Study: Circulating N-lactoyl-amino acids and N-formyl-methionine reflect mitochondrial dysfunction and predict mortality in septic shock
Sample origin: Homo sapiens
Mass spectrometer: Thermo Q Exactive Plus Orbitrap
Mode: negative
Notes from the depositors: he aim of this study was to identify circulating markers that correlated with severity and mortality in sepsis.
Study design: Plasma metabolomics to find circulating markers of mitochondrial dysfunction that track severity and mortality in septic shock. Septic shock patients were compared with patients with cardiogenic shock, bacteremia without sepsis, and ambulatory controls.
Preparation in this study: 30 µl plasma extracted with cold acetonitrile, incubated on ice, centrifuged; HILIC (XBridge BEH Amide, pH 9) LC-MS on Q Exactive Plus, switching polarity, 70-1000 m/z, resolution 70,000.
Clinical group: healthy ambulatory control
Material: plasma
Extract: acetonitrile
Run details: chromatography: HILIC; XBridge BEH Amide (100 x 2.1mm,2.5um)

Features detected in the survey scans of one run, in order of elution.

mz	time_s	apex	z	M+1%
376.958	244	2.1e5	-	-
204.080	244	1.9e5	-	-
547.068	244	1.7e5	-	-
142.066	244	1.4e5	-	-
305.009	244	1.3e5	-	-
603.030	244	1.0e5	-	-
605.027	244	1.0e5	-	-
153.031	244	8.3e4	-	-
199.007	244	4.0e4	-	-
129.019	245	7.3e5	-	-
429.154	245	6.3e5	1	25
147.030	245	2.8e5	-	-
545.071	245	2.2e5	-	-
279.012	245	1.6e5	-	-
288.060	245	1.5e5	-	-
318.106	245	1.1e5	-	-
235.045	245	1.1e5	-	-
363.074	245	1.1e5	-	-
335.115	246	7.6e5	-	-
285.086	246	6.2e5	-	-
270.975	246	2.2e5	-	-
315.096	246	2.0e5	-	-
273.986	246	1.8e5	-	-
280.083	246	1.6e5	-	-
371.105	246	1.6e5	-	-
238.055	246	1.6e5	-	-
274.003	246	1.5e5	-	-
277.073	246	1.4e5	-	-
331.033	246	1.3e5	-	-
196.008	246	6.7e4	-	-
215.033	247	7.6e5	-	-
74.024	247	6.9e5	-	-
71.014	247	6.8e5	-	-
424.151	247	6.3e5	-	-
93.039	247	6.0e5	-	-
118.031	247	5.8e5	-	-
356.070	247	5.4e5	-	-
427.161	247	5.2e5	-	-
217.030	247	2.7e5	-	-
146.983	247	2.6e5	-	-
144.045	247	2.3e5	-	-
195.066	247	2.0e5	-	-
402.124	247	1.9e5	-	-
114.024	247	1.9e5	-	-
147.066	247	1.9e5	-	-
220.022	247	1.6e5	-	-
295.049	247	1.5e5	-	-
327.129	247	1.5e5	-	-
279.089	247	1.5e5	-	-
301.059	247	1.3e5	-	-
283.023	247	1.2e5	-	-
117.034	247	1.2e5	-	-
291.000	247	1.1e5	-	-
334.043	247	9.8e4	-	-
339.056	247	8.9e4	-	-
342.066	247	8.7e4	-	-
217.012	247	7.7e4	-	-
147.045	248	6.2e5	-	-
222.030	248	5.7e5	-	-
359.080	248	4.9e5	-	-
246.075	248	4.3e5	-	-
209.067	248	3.3e5	-	-
176.002	248	2.1e5	-	-
399.113	248	1.8e5	-	-
91.555	248	1.8e5	-	-
89.484	248	1.8e5	-	-
88.569	248	1.8e5	-	-
334.119	248	1.6e5	-	-
390.144	248	1.6e5	-	-
92.518	248	1.6e5	-	-
307.068	248	1.3e5	-	-
99.020	248	1.3e5	-	-
122.025	248	1.0e5	-	-
118.041	248	9.3e4	-	-
282.099	248	9.3e4	-	-
272.989	248	6.8e4	-	-
202.068	250	5.5e5	-	-
205.078	250	5.4e5	-	-
245.064	250	2.2e5	-	-
149.993	250	1.9e5	-	-
343.044	250	1.2e5	-	-
156.013	250	1.1e5	-	-
226.057	250	1.0e5	-	-
304.034	250	9.7e4	-	-
221.020	250	9.5e4	-	-
291.996	251	2.6e5	-	-
116.972	252	4.8e5	-	-
288.986	252	3.4e5	-	-
221.006	252	1.6e5	-	-
146.966	252	1.5e5	-	-
148.980	252	6.8e4	-	-
112.040	252	6.6e4	-	-
137.024	252	4.5e4	-	-
136.041	252	4.4e4	-	-
219.081	253	3.0e5	-	-
132.027	253	1.2e5	-	-
92.975	253	1.0e5	-	-
287.990	253	9.2e4	-	-
135.027	253	9.0e4	-	-
106.041	253	8.9e4	-	-
199.170	253	8.1e4	-	-
327.067	253	5.5e4	-	-
89.054	254	3.3e5	-	-
294.156	254	3.2e5	-	-
99.009	254	1.2e5	-	-
252.083	254	9.1e4	-	-
245.111	254	8.6e4	-	-
84.951	254	8.2e4	-	-
294.094	254	7.7e4	-	-
135.895	254	6.6e4	-	-
174.017	254	6.1e4	-	-
223.028	254	4.7e4	-	-
193.009	254	4.5e4	-	-
115.004	254	3.9e4	-	-
312.823	254	3.8e4	-	-
212.090	255	6.4e5	1	16
208.935	255	5.5e5	-	-
203.072	255	4.4e5	-	-
200.061	255	4.2e5	-	-
158.082	255	3.2e5	-	-
210.932	255	2.0e5	-	-
190.072	255	1.9e5	-	-
170.080	255	1.8e5	-	-
283.164	255	1.7e5	-	-
98.967	255	1.5e5	-	-
173.057	255	1.3e5	-	-
185.043	255	1.2e5	-	-
116.072	255	1.1e5	-	-
242.101	255	1.1e5	-	-
150.887	255	9.1e4	-	-
180.041	255	8.4e4	-	-
270.049	255	8.3e4	-	-
186.077	255	7.4e4	-	-
228.064	255	6.6e4	-	-
226.075	255	6.6e4	-	-
223.097	255	6.5e4	-	-
229.048	255	5.5e4	-	-
213.078	255	5.0e4	-	-
108.902	255	4.8e4	-	-
195.906	255	4.7e4	-	-
228.038	255	4.3e4	-	-
171.103	255	4.2e4	-	-
198.892	255	3.5e4	-	-
113.061	255	3.1e4	-	-
154.062	255	3.0e4	-	-
345.155	257	6.9e5	-	-
194.906	257	2.7e5	-	-
233.078	257	1.6e5	-	-
160.842	257	1.4e5	-	-
143.046	257	1.4e5	-	-
219.087	257	1.1e5	-	-
74.962	257	1.0e5	-	-
296.073	257	7.5e4	-	-
115.015	257	6.6e4	-	-
250.981	257	6.6e4	-	-
209.934	257	6.2e4	-	-
221.053	257	5.1e4	-	-
265.075	257	4.9e4	-	-
214.070	257	4.3e4	-	-
76.959	257	4.2e4	-	-
191.108	257	3.7e4	-	-
134.865	257	3.5e4	-	-
272.883	257	3.0e4	-	-
91.051	258	5.6e5	-	-
103.015	258	1.8e5	-	-
541.265	258	1.4e5	-	-
99.958	258	5.5e4	-	-
153.030	259	4.9e5	-	-
217.052	259	4.0e5	-	-
301.021	259	3.8e5	-	-
220.063	259	3.3e5	-	-
265.044	259	2.8e5	-	-
306.058	259	1.4e5	-	-
303.018	259	1.2e5	-	-
325.065	259	1.2e5	-	-
176.994	259	1.1e5	-	-
328.040	259	1.1e5	-	-
216.056	259	1.1e5	-	-
219.066	259	9.1e4	-	-
244.059	259	7.8e4	-	-
383.024	259	5.8e4	-	-
84.029	259	5.8e4	-	-
231.068	259	5.8e4	-	-
407.069	259	5.6e4	-	-
247.063	259	5.4e4	-	-
385.086	259	5.0e4	-	-
158.962	259	3.0e4	-	-
159.028	259	2.6e4	-	-
75.009	260	6.4e5	-	-
487.132	260	6.7e4	-	-
261.124	260	4.3e4	-	-
253.108	260	3.6e4	-	-
240.975	261	4.6e5	-	-
242.972	261	1.6e5	-	-
427.085	261	1.6e5	-	-
115.076	261	1.1e5	-	-
298.933	261	1.1e5	-	-
446.980	261	1.0e5	-	-
449.068	261	8.6e4	-	-
175.018	261	8.1e4	-	-
